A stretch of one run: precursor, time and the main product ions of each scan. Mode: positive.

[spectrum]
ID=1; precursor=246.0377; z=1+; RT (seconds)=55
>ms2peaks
246.0378/999  143.1184/156  200.1283/144  212.0924/127  86.0968/120  166.0865/116  141.1020/79  182.1010/72
100.0757/56  187.1072/54  184.0381/51  87.0558/51  182.1172/47  186.0784/46  229.1199/43  130.0520/41

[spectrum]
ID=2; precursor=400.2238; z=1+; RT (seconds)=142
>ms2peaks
400.2231/999  188.0684/245  253.1530/227  287.1374/63  164.0690/33  207.1143/32  154.0845/26  122.0722/19
312.9987/15  194.0814/15  301.1514/14  140.0683/13  382.2646/13  120.0807/12  212.0914/12  252.1601/12

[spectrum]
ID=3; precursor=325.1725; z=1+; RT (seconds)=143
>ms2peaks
164.0708/999  182.0815/595  136.0759/130

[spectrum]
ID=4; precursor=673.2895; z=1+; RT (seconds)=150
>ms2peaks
344.1736/999  673.2906/588  343.1657/384  548.2053/104  285.1606/73  86.0966/56  469.2564/48

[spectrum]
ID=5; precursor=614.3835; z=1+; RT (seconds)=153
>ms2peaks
534.4273/999  517.3997/174  516.4172/157  499.3896/79  614.3862/60  428.3157/58  463.3540/56

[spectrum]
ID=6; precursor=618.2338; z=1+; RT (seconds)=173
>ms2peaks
148.0041/999  520.2709/648  395.2563/532  502.2606/458  484.2501/428  538.2809/136  520.3823/93  359.2363/63
377.2454/51  413.2680/50  337.2529/46

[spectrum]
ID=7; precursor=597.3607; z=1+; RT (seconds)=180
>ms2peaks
517.4007/999  499.3903/453  430.3321/134  448.3433/75  464.2865/71  412.3215/47

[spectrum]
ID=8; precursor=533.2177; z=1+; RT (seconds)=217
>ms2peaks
142.9388/999  533.2160/207  413.2678/125

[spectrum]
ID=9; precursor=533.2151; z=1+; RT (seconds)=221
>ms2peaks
142.9388/999  533.2158/199  413.2671/124

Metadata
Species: Mus musculus
Acquired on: Q Exactive
Preparation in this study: Fecal extracts analysed by untargeted LC-MS/MS on a Q Exactive.
Sample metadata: medium: normal chow diet; treatment: BSH inactive (BSH-); material: feces
Study: BSH diet mouse fecal QE
Repository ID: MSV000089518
